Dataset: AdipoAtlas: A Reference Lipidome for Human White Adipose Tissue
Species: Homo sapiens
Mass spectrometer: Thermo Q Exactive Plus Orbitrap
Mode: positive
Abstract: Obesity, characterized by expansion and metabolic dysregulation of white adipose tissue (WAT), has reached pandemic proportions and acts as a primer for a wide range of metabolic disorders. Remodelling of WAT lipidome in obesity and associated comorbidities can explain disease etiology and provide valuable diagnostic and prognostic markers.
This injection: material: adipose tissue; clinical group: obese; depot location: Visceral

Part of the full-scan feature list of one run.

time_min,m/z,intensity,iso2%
14.25,152.093,4.7e5,-
14.25,233.115,4.7e5,-
14.25,211.119,4.6e5,-
14.26,185.103,7.2e5,-
14.26,258.146,6.9e5,-
14.26,169.145,6.2e5,-
14.26,224.114,6.1e5,-
14.26,210.135,5.9e5,-
14.26,220.156,5.7e5,-
14.26,247.167,5.2e5,-
14.26,176.118,5.0e5,-
14.26,180.088,4.9e5,-
14.26,196.119,4.7e5,-
14.26,199.119,4.6e5,-
14.26,249.146,4.5e5,-
14.30,160.074,1.3e6,-
14.30,160.087,2.8e6,-
14.30,162.103,2.3e6,-
14.30,158.071,2.1e6,-
14.30,172.087,1.9e6,-
14.30,157.076,1.7e6,-
14.30,187.098,1.6e6,-
14.30,159.067,1.6e6,-
14.30,156.056,1.3e6,-
14.30,184.087,1.3e6,-
14.30,155.060,1.2e6,-
14.30,174.103,1.2e6,-
14.30,201.114,1.2e6,-
14.30,159.092,1.1e6,-
14.30,170.071,1.1e6,-
14.30,169.076,1.1e6,-
14.30,185.082,1.1e6,-
14.30,199.098,1.1e6,-
14.30,214.108,9.6e5,-
14.30,186.103,9.4e5,-
14.30,171.092,9.0e5,-
14.30,196.087,8.8e5,-
14.30,182.071,8.7e5,-
14.30,162.066,7.8e5,-
14.30,167.060,7.7e5,-
14.30,198.103,7.6e5,-
14.30,174.066,7.4e5,-
14.30,197.082,7.0e5,-
14.30,213.114,6.9e5,-
14.30,168.056,6.5e5,-
14.30,176.082,6.3e5,-
14.30,181.076,6.1e5,-
14.30,211.098,6.1e5,-
14.30,194.071,5.9e5,-
14.30,183.092,5.9e5,-
14.30,161.071,5.7e5,-
14.30,208.087,5.6e5,-
14.30,209.082,5.4e5,-
14.30,183.067,5.2e5,-
14.30,195.092,5.1e5,-
14.30,179.060,5.1e5,-
14.30,210.103,5.1e5,-
14.30,226.109,5.0e5,-
14.30,180.056,4.9e5,-
14.30,154.065,4.9e5,-
14.30,188.082,4.9e5,-
14.30,159.055,4.7e5,-
14.30,173.071,4.7e5,-
14.30,223.098,4.7e5,-
14.30,151.087,4.7e5,-
14.30,163.087,4.6e5,-
14.30,173.107,4.6e5,-
14.35,181.029,1.1e6,-
14.37,162.090,8.9e5,-
14.38,160.074,1.4e6,-
14.41,169.109,2.6e6,-
14.41,167.129,2.4e6,-
14.41,231.135,1.4e6,-
14.41,206.140,1.3e6,-
14.41,180.124,1.2e6,-
14.41,194.140,1.1e6,-
14.41,219.135,1.1e6,-
14.41,208.119,9.1e5,-
14.41,155.129,9.1e5,-
14.41,233.151,7.8e5,-
14.41,205.120,6.9e5,-
14.41,245.151,6.8e5,-
14.41,223.119,6.5e5,-
14.41,185.103,6.2e5,-
14.41,258.146,5.9e5,-
14.41,169.145,5.7e5,-
14.41,220.156,5.7e5,-
14.41,270.146,5.4e5,-
14.41,257.151,4.8e5,-
14.41,166.134,4.6e5,-
14.43,214.095,7.6e5,-
14.44,217.120,3.4e6,-
14.45,214.085,8.2e5,-
14.45,214.084,7.5e5,-
14.48,181.029,2.6e6,-
14.48,199.999,1.3e6,-
14.48,165.051,1.1e6,-
14.48,158.013,8.7e5,-
14.48,202.994,8.6e5,-
14.48,183.062,6.6e5,-
14.50,167.129,2.6e6,-
14.50,206.140,2.1e6,-
14.50,231.135,1.9e6,-
14.50,179.129,1.8e6,-
14.50,180.124,1.6e6,-
14.50,194.140,1.5e6,-
14.50,208.119,1.4e6,-
14.50,219.135,1.3e6,-
14.50,218.140,1.3e6,-
14.50,183.124,1.3e6,-
14.50,155.129,1.2e6,-
14.50,155.093,1.2e6,-
14.50,194.104,1.2e6,-
14.50,184.108,1.2e6,-
14.50,233.151,1.1e6,-
14.50,220.119,1.1e6,-
14.50,223.119,9.6e5,-
14.50,245.151,8.8e5,-
14.50,203.104,8.7e5,-
14.50,168.113,8.6e5,-
14.50,195.124,8.5e5,-
14.50,222.135,8.3e5,-
14.50,270.146,8.1e5,-
14.50,197.103,8.1e5,-
14.50,185.103,8.1e5,-
14.50,225.135,8.0e5,-
14.50,258.146,7.9e5,-
14.50,247.130,7.6e5,-
14.50,205.120,7.4e5,-
14.50,230.140,7.3e5,-
14.50,256.131,6.8e5,-
14.50,220.156,6.8e5,-
14.50,210.135,6.8e5,-
14.50,272.162,6.5e5,-
14.50,166.117,6.3e5,-
14.50,224.114,6.1e5,-
14.50,284.162,6.1e5,-
14.50,233.115,6.0e5,-
14.50,171.124,6.0e5,-
14.50,235.130,6.0e5,-
14.50,152.093,6.0e5,-
14.50,257.151,5.9e5,-
14.50,196.119,5.9e5,-
14.50,207.124,5.7e5,-
14.50,166.134,5.5e5,-
14.50,244.131,5.4e5,-
14.50,199.119,5.3e5,-
14.50,211.119,5.3e5,-
14.50,260.162,5.3e5,-
14.50,247.167,5.2e5,-
14.50,234.135,5.2e5,-
14.50,250.130,5.1e5,-
14.50,208.156,5.1e5,-
14.50,221.151,5.1e5,-
14.50,193.145,5.0e5,-
14.50,198.124,5.0e5,-
14.50,238.130,4.9e5,-
14.50,169.145,4.9e5,-
14.50,191.112,4.8e5,-
14.50,232.156,4.6e5,-
14.53,162.090,7.8e5,-
14.57,206.140,1.6e6,-
14.57,233.151,9.6e5,-
14.57,200.005,9.0e5,-
14.57,156.113,7.4e5,-
14.57,199.039,7.2e5,-
14.57,266.025,6.2e5,-
14.57,222.135,5.9e5,-
14.57,233.115,5.8e5,-
14.57,225.135,5.8e5,-
14.57,208.156,5.3e5,-
14.57,193.128,5.2e5,-
14.57,235.130,5.1e5,-
14.57,257.151,4.9e5,-
14.57,164.921,4.8e5,-
14.60,162.090,8.0e5,-
14.62,217.120,3.2e6,-
14.62,195.124,4.8e5,-
14.62,222.135,4.6e5,-
14.62,220.156,4.5e5,-
14.63,156.056,7.5e5,-
14.63,170.071,7.2e5,-
14.63,184.087,6.6e5,-
14.63,155.060,5.8e5,-
14.63,182.071,5.6e5,-
14.63,171.092,5.0e5,-
14.63,169.076,4.6e5,-
14.64,214.084,9.2e5,-
14.64,155.974,8.9e5,-
14.64,157.076,8.2e5,-
14.64,159.092,5.3e5,-
14.64,197.001,5.3e5,-
14.68,181.029,1.7e6,-
14.68,158.013,8.9e5,-
14.68,165.051,7.4e5,-
14.68,199.039,5.3e5,-
14.72,181.029,3.2e6,-
14.72,159.970,2.6e6,-
14.72,199.999,1.7e6,-
14.72,158.013,1.6e6,-
14.72,165.051,1.3e6,-
14.72,175.985,1.3e6,-
14.72,186.996,1.1e6,-
14.72,202.994,1.0e6,-
14.72,162.113,7.5e5,-
14.74,157.076,8.3e5,-
14.74,155.060,6.6e5,-
14.74,171.067,6.0e5,-
14.74,212.093,5.6e5,-
14.74,169.076,5.3e5,-
14.74,171.092,5.1e5,-
14.74,211.098,4.9e5,-
14.75,160.074,1.4e6,-
14.75,162.090,8.5e5,-
14.77,181.029,2.0e6,-
14.77,158.013,1.4e6,-
14.77,175.985,1.3e6,-
14.77,199.999,1.2e6,-
14.77,165.051,9.4e5,-
14.77,202.994,7.6e5,-
14.77,158.973,6.8e5,-
14.77,183.062,6.1e5,-
14.77,177.981,4.7e5,-
14.80,162.090,7.4e5,-
14.81,181.029,2.8e6,-
14.81,217.120,2.8e6,-
14.81,199.999,1.4e6,-
14.81,169.109,1.3e6,-
14.81,165.051,1.1e6,-
14.81,206.140,1.0e6,-
14.81,208.119,7.0e5,-
14.81,202.994,7.0e5,-
14.81,162.113,6.6e5,-
14.81,233.151,6.1e5,-
14.81,184.108,5.9e5,-
14.81,186.996,5.7e5,-
14.81,183.124,4.8e5,-
14.81,153.114,3.2e6,-
14.81,194.140,7.8e5,-
14.81,180.124,7.5e5,-
14.81,158.973,6.1e5,-
14.85,160.074,1.4e6,-
14.87,181.029,1.5e6,-
14.87,199.999,8.2e5,-
14.87,165.051,5.4e5,-
14.90,162.090,7.9e5,-
14.92,181.029,3.5e6,-
14.94,158.013,1.3e6,-
14.94,186.996,7.5e5,-
14.94,181.029,2.3e6,-
14.94,159.970,1.9e6,-
14.94,199.999,1.7e6,-
14.94,165.051,1.2e6,-
14.94,194.140,9.3e5,-
14.94,202.994,7.9e5,-
14.94,183.062,7.1e5,-
14.94,183.124,6.3e5,-
14.94,158.973,5.9e5,-
14.94,162.113,5.5e5,-
14.94,268.999,5.3e5,-
14.94,258.146,5.0e5,-
14.98,214.108,8.7e5,-
14.99,192.124,3.0e6,-
14.99,219.135,9.6e5,-
14.99,203.104,7.4e5,-
14.99,194.104,6.4e5,-
14.99,168.113,4.9e5,-
